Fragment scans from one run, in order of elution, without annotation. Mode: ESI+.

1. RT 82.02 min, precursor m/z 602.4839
125.1363[15]
142.1603[14]
147.0215[12]
289.0528[21]
311.1877[17]
314.3613[15]
334.2545[13]
346.2313[35]
386.3989[23]
408.6566[11]
451.2344[30]
459.9448[11]
462.2516[15]
468.3827[11]
502.4238[12]
505.5902[11]
527.2903[11]
542.3290[16]
543.6787[19]
545.4128[12]
546.3929[21]
555.2623[27]
558.8174[13]
563.9702[11]
566.4719[37]
567.6071[17]
584.3994[100]
585.4101[79]

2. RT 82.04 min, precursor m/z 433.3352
98.9851[76]
147.1176[6]
149.0245[100]
208.9552[12]
210.9505[11]
231.9787[4]
244.9997[13]
298.7530[4]
310.9135[4]
325.0269[4]
377.0946[14]
379.9129[4]

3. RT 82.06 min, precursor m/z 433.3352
99.0598[20]
127.0694[62]
141.1085[80]
148.9592[15]
209.0602[8]
210.9660[8]
213.0630[5]
275.1494[73]
289.1584[98]
293.1793[28]
307.1450[33]
318.8243[10]
320.8760[100]
321.9204[9]
322.9049[69]
324.0010[7]
377.2252[18]
389.2663[5]
390.4173[5]
415.3373[20]
416.3287[10]

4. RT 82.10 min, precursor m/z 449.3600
85.0671[32]
99.1352[21]
141.0791[79]
142.0949[70]
143.1440[19]
289.3023[33]
290.1906[84]
291.2072[100]
307.1009[5]
308.1589[26]
309.2191[42]
319.2904[6]
389.4113[7]
393.2355[10]
413.3250[5]
431.3617[36]

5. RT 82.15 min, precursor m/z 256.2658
95.0821[7]
116.0847[7]
123.1236[9]
142.1331[4]
144.1409[11]
156.9673[11]
162.1466[5]
169.0160[9]
172.0983[9]
179.9687[25]
183.0075[10]
195.1605[5]
196.1850[14]
197.2418[10]
198.2146[4]
200.1957[14]
205.1478[9]
206.1976[5]
213.7814[34]
215.0739[8]
221.1499[17]
223.2543[8]
224.1218[13]
228.2899[37]
238.2848[100]
239.1682[31]

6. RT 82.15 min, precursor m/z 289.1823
106.0868[15]
116.9100[17]
121.0296[14]
125.0002[10]
127.1447[6]
140.8948[5]
144.9399[11]
162.9738[8]
172.9728[100]
173.9747[7]
174.9155[98]
190.9838[15]
224.9685[14]
229.0352[22]
271.0323[6]

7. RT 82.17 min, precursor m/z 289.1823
99.0802[5]
106.0904[26]
117.1516[9]
127.0822[15]
129.0112[9]
161.9415[13]
163.1194[9]
171.1740[7]
173.1797[9]
177.0977[16]
187.8833[20]
191.1851[10]
217.2163[10]
225.1025[22]
229.1137[100]
230.0784[27]
231.0110[8]
233.1022[25]
243.0601[19]
254.1174[5]
257.1084[17]
261.1771[29]
271.2112[61]
272.1464[14]

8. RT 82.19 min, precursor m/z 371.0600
116.9689[13]
195.0375[100]
268.9517[8]
310.9990[11]
329.0096[14]
353.0464[5]
371.0569[8]

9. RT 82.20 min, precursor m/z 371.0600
194.9943[23]
259.2302[12]
294.9403[12]
310.9810[10]
328.9759[100]
353.0322[18]
355.0731[11]

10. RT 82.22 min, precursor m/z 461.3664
99.0285[43]
113.1334[9]
141.0265[85]
149.0061[14]
155.0738[58]
271.0873[5]
289.1584[100]
303.0815[88]
307.2141[35]
321.1626[41]
443.4347[14]
444.3191[4]

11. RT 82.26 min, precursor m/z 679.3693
184.1442[8]
209.0791[5]
309.6744[6]
380.3001[7]
403.3990[6]
407.3795[5]
427.4252[6]
432.4402[5]
437.4286[5]
536.6972[6]
591.4523[12]
605.8269[6]
607.7062[4]
619.4092[6]
623.4506[13]
660.7886[5]
661.5945[55]
662.6371[100]
671.2730[14]

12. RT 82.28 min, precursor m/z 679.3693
151.0544[6]
195.0515[5]
197.1647[5]
213.1116[6]
264.1147[8]
289.2421[6]
313.1044[6]
377.2346[8]
409.2838[7]
422.1551[7]
437.2612[5]
441.6696[5]
451.1148[10]
454.4639[6]
485.3926[14]
505.4742[11]
513.4696[8]
547.4781[8]
549.1440[7]
601.8052[9]
618.1685[5]
622.7184[10]
643.6367[9]
644.3457[7]
646.6558[12]
661.4877[91]
662.4894[100]
663.5257[9]

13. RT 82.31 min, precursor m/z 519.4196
205.1160[15]
209.1086[7]
223.1924[10]
237.1491[7]
251.1885[9]
269.1940[12]
283.2772[23]
284.0159[7]
303.1964[7]
311.2127[9]
327.3066[10]
331.3904[7]
363.3727[8]
394.6683[7]
403.3008[7]
407.2034[10]
415.3172[7]
432.1544[7]
447.5084[9]
457.3656[7]
461.2959[12]
475.3956[7]
483.4640[9]
491.3045[8]
501.4679[100]
502.3503[32]
503.3093[15]
511.2652[10]

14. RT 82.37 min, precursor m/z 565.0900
271.3006[7]
279.1982[4]
335.2853[20]
371.0438[53]
453.3222[9]
509.2039[100]
547.5168[15]
548.4020[10]

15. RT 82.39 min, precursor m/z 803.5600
203.1769[7]
204.9907[8]
219.1642[100]
220.1070[81]
221.0998[7]
326.2521[5]
470.4234[5]
499.7643[5]
527.4663[5]
547.5096[6]
644.4545[5]
709.4408[10]
710.3259[7]
728.6404[5]
729.6466[15]
730.5833[18]
743.9840[19]
745.4545[8]
750.7028[6]
761.6365[6]
784.9005[12]
785.6909[37]
786.6389[60]

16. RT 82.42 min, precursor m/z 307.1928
99.0976[7]
109.1016[9]
111.1275[5]
121.0292[100]
149.0244[70]
213.0560[32]
287.0128[5]
289.2334[6]
290.7266[6]

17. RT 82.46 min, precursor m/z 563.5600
149.1594[10]
227.2247[9]
237.1574[49]
255.2966[24]
281.3103[12]
282.3425[66]
283.3103[8]
285.2905[10]
293.2416[100]
307.3257[30]
313.3036[35]
321.2990[9]
327.3287[48]
395.7348[9]
403.4764[8]
423.3266[14]
475.1037[15]
505.4736[14]
506.3462[8]
507.5520[62]
518.3813[10]
520.6178[7]
521.4707[9]
527.6316[22]
533.5514[9]
536.4136[7]
545.5376[81]
546.8559[98]

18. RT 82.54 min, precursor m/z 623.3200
241.2769[5]
271.2175[8]
272.2682[7]
335.1918[5]
336.1450[10]
337.0550[8]
361.1057[14]
387.2280[4]
417.1523[82]
429.0449[7]
430.0588[4]
434.1617[11]
435.2007[10]
510.3746[20]
511.3078[29]
566.2064[27]
567.3120[100]

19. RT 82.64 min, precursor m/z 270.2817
158.1459[100]
212.2165[5]
252.1556[23]
253.2297[11]

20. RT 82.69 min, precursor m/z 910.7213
353.3917[19]
369.2251[11]
518.5317[41]
526.4587[23]
549.4287[37]
562.3561[36]
609.6627[82]
629.4437[40]
650.9472[29]
654.6460[30]
661.4877[17]
664.4028[31]
682.8820[15]
692.3669[30]
746.0049[16]
764.7882[68]
774.4592[15]
813.3142[12]
847.5781[23]
851.5210[59]
863.6785[100]
874.4784[19]
882.4033[14]
893.0425[34]
893.7441[25]
895.4283[25]

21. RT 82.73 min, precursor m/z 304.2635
137.1742[23]
140.9949[8]
149.1457[11]
204.1292[10]
212.0128[8]
218.1805[11]
219.9272[6]
222.8195[21]
228.2002[7]
243.0977[8]
246.1804[23]
246.8495[15]
261.9681[78]
276.2858[17]
286.2358[70]
287.2002[56]
304.2670[100]

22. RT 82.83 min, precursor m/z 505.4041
161.1313[6]
209.0522[10]
221.2103[4]
225.2494[8]
227.1365[7]
263.2057[9]
345.3282[4]
347.2911[6]
364.1809[5]
418.2900[5]
445.1769[7]
449.4924[5]
469.3586[5]
478.3739[14]
487.4805[64]
488.3387[100]

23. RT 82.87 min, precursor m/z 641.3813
177.2248[10]
194.9831[100]
209.1308[14]
233.0851[10]
271.2466[9]
283.2339[17]
284.2623[27]
312.3898[15]
337.2529[12]
343.6924[10]
371.1159[22]
433.7114[14]
437.3660[16]
473.4888[9]
497.6573[9]
508.5105[9]
545.4750[10]
552.6047[9]
561.4245[9]
566.4053[9]
571.6862[10]
584.4646[16]
597.6411[17]
598.7380[10]
606.2061[14]
622.9153[43]
623.5353[85]
624.3293[89]

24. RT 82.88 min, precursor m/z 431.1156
98.9849[100]
208.9548[21]
210.9523[9]
316.9276[12]
361.0303[5]
413.0800[6]

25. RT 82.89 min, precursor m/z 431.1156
208.9672[19]
210.9695[5]
237.0154[79]
289.1517[10]
311.3315[5]
318.9713[37]
320.8867[100]
321.9129[7]
343.1469[26]
371.4301[6]
375.2648[19]
403.4971[4]
413.1023[45]
414.1581[9]

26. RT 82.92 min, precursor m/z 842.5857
184.1389[64]
269.1224[17]
393.0120[15]
405.3590[21]
420.6900[13]
505.4701[16]
563.4237[13]
585.5701[10]
631.4470[16]
648.4424[17]
653.7253[23]
667.3358[11]
694.2882[18]
698.8605[14]
702.2635[17]
710.2030[11]
737.5255[18]
748.4764[13]
754.8657[10]
782.7590[26]
784.3512[15]
785.4615[21]
787.4731[21]
795.5709[59]
797.7931[25]
823.9719[100]
824.6851[30]
825.5455[20]

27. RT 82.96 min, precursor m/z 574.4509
128.1178[83]
128.9968[6]
248.1320[12]
254.2821[10]
271.1763[6]
275.1548[7]
290.9364[13]
292.9926[15]
330.2487[15]
338.3497[15]
370.3417[7]
412.8922[9]
414.3667[26]
420.6719[8]
434.2076[25]
447.5396[42]
484.4680[10]
514.2648[24]
515.4514[17]
519.0464[6]
530.2937[12]
532.0545[7]
533.1810[7]
539.3215[15]
553.0643[8]
556.5022[100]
557.5288[75]
564.8750[10]

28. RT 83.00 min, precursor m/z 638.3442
393.0882[9]
394.0917[9]
525.1832[10]
526.1870[29]
581.2471[12]
582.2501[100]

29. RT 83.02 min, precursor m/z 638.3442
526.3024[4]
581.2656[15]
582.2500[100]
583.0635[4]
621.3577[12]

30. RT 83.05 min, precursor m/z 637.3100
393.0887[7]
525.1834[20]
581.2471[100]
637.3093[33]

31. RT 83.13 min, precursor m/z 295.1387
117.1525[5]
147.1924[5]
149.0743[16]
159.0249[5]
183.1019[4]
193.0488[8]
197.2131[8]
207.1726[19]
211.1420[9]
231.2733[9]
233.2952[7]
235.2294[12]
237.2248[26]
239.2182[10]
249.2663[4]
253.2380[15]
259.2986[8]
260.1848[4]
267.1139[5]
277.1677[100]
277.9822[8]

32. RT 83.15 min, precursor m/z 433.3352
98.9850[88]
99.8936[4]
106.9615[4]
147.1197[5]
149.0244[100]
208.9552[9]
210.9521[21]
244.9996[14]
321.0320[10]
377.0923[13]

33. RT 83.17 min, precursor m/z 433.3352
127.1463[64]
141.1292[76]
149.0591[22]
211.0178[5]
274.0588[5]
275.1834[97]
289.1332[100]
293.2214[21]
307.2196[36]
320.9231[41]
322.8717[41]
323.8217[5]
375.4193[4]
377.1462[19]
415.4469[19]
416.3222[12]

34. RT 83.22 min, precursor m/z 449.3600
99.0887[15]
141.0851[88]
142.0951[91]
143.1846[15]
150.0696[16]
289.1697[47]
290.1764[90]
291.2383[100]
307.2651[12]
308.2696[34]
309.2738[36]
319.1962[5]
364.9432[5]
389.3626[11]
391.3315[5]
393.1535[14]
432.3455[13]

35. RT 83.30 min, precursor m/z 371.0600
116.9689[13]
195.0376[100]
268.9520[8]
310.9991[11]
329.0097[14]
353.0467[5]
371.0572[8]

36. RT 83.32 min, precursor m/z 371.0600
129.0363[5]
147.0811[5]
195.0085[23]
259.0986[17]
294.9903[14]
311.0261[8]
328.9490[100]
353.0706[22]
355.0971[13]

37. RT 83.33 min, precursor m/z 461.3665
85.0677[38]
99.0727[51]
113.0858[6]
141.0607[90]
149.0321[19]
155.1241[45]
167.0066[4]
288.2162[8]
289.1080[100]
303.0855[66]
307.0947[50]
321.2383[39]
401.1908[4]
443.3537[12]
444.2636[10]

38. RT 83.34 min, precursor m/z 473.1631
116.9688[20]
195.0371[100]
197.1138[10]
214.9820[7]
237.0842[48]
248.0824[6]
314.2693[7]
328.8887[6]

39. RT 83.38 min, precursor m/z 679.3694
195.1138[13]
269.0221[11]
315.2006[9]
348.3423[16]
365.3273[9]
373.3058[14]
399.6739[14]
405.3723[8]
409.2126[17]
449.3823[10]
475.4891[19]
485.3686[11]
499.1459[14]
503.3495[34]
507.3195[9]
524.6299[13]
536.2317[7]
539.4151[12]
550.1398[15]
551.4552[7]
563.6401[8]
583.5264[8]
618.3720[13]
620.5263[12]
623.3807[41]
659.3816[13]
661.5562[100]
662.6365[62]

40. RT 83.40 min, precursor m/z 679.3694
200.2557[5]
281.2586[9]
293.7970[6]
325.2424[5]
355.3511[11]
396.3710[6]
399.2032[6]
403.3868[6]
423.4363[7]
427.3478[6]
443.2601[8]
485.2385[9]
505.4716[6]
510.2815[6]
515.4906[6]
532.3171[6]
553.3653[5]
575.6203[8]
599.8010[5]
619.9258[7]
622.0850[7]
623.5079[26]
624.9963[6]
635.5573[9]
647.6105[9]
649.1208[11]
661.5325[77]
662.5948[100]

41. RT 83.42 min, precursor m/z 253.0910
151.1441[11]
169.0078[8]
177.0093[25]
183.0841[8]
193.0135[100]
195.0464[25]
197.0984[9]
203.1989[4]
209.1325[8]
211.1005[61]
217.2501[12]
221.1292[11]
235.2412[52]
236.2206[5]

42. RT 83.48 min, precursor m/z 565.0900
271.3300[15]
279.1163[7]
299.3690[5]
309.3871[10]
327.3055[7]
335.1821[23]
371.0684[51]
453.2404[7]
509.2240[100]
546.8069[5]
547.6040[19]
548.4062[5]

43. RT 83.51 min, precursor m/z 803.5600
219.1317[77]
220.1332[91]
221.0376[38]
433.3321[8]
485.5213[7]
504.9090[5]
546.5396[5]
549.3719[5]
561.6306[5]
562.5250[5]
621.4198[7]
703.7885[5]
709.2064[9]
727.6985[4]
728.9275[7]
730.4111[5]
743.3010[8]
744.2211[5]
745.5741[8]
755.5208[8]
765.1333[5]
767.7723[4]
773.4065[6]
784.3617[7]
785.1514[8]
786.4655[100]

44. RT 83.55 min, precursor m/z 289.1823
106.0873[13]
116.9099[12]
121.0290[11]
125.0009[10]
134.0592[6]
144.9415[10]
162.9749[19]
172.9728[100]
173.9739[15]
174.9156[89]
174.9723[8]
181.8216[5]
190.9842[11]
224.9670[10]
229.0358[18]
271.2112[6]

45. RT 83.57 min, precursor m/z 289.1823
107.0882[13]
109.0967[6]
124.1573[9]
125.0260[15]
159.1187[12]
173.9096[11]
179.1546[15]
191.1432[34]
201.2039[13]
205.2093[18]
218.2464[9]
219.1115[5]
227.1914[31]
229.1195[100]
230.0112[14]
231.1010[30]
243.1825[16]
248.1754[5]
253.3138[8]
254.1293[13]
257.2827[5]
261.1068[28]
266.0818[9]
271.2802[65]
272.0765[12]
272.9980[9]

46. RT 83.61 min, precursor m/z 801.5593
203.1021[7]
219.1020[100]
560.2836[5]
728.3069[9]
783.7605[14]
784.5494[22]

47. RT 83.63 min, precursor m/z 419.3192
99.1027[6]
141.1810[9]
149.0388[8]
167.0933[16]
261.2259[9]
263.3221[6]
265.2167[6]
273.7714[8]
275.0934[100]
285.2024[4]
289.2415[19]
293.2582[13]
303.3272[4]
331.2751[7]
338.2355[5]
363.2440[13]
374.4089[5]
383.3923[11]
401.4274[31]
402.2993[18]

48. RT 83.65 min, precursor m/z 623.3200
271.2133[4]
272.2194[5]
273.1520[5]
336.2397[5]
337.2334[9]
361.0836[13]
417.2400[69]
429.1662[9]
433.4034[8]
434.2314[8]
435.1380[6]
510.2192[19]
511.2543[35]
566.2161[24]
567.3081[100]
605.4833[9]

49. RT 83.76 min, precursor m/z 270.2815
71.0681[5]
158.1219[100]
210.1975[5]
252.1810[27]
253.1422[16]

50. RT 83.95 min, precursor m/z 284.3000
116.0993[4]
158.1645[12]
199.2105[5]
214.2625[5]
247.2650[13]
248.2871[13]
249.2361[56]
256.2561[14]
266.2227[34]
267.2355[100]

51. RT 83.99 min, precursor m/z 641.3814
194.9792[100]
233.2440[11]
253.1013[16]
267.3012[20]
283.3074[33]
397.1271[11]
419.2517[14]
423.3975[11]
425.2692[17]
465.4882[11]
479.3465[14]
493.2840[16]
513.5894[10]
531.5491[11]
552.3279[14]
565.5958[14]
569.4167[14]
581.3976[14]
582.4350[36]
583.2963[27]
583.9997[11]
597.3014[23]
605.6241[14]
607.5286[13]
622.9589[34]
623.7996[41]
624.5045[56]
633.0950[11]

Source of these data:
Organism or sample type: Mus musculus
Mass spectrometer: LTQ Orbitrap Velos
Preparation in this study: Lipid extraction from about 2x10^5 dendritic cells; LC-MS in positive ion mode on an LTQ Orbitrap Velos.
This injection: material: dendritic cells; method: lipidomics, positive mode, LTQ Orbitrap Velos; treatment: West Nile virus wild type (WNV-NY); time: 8 h
Title: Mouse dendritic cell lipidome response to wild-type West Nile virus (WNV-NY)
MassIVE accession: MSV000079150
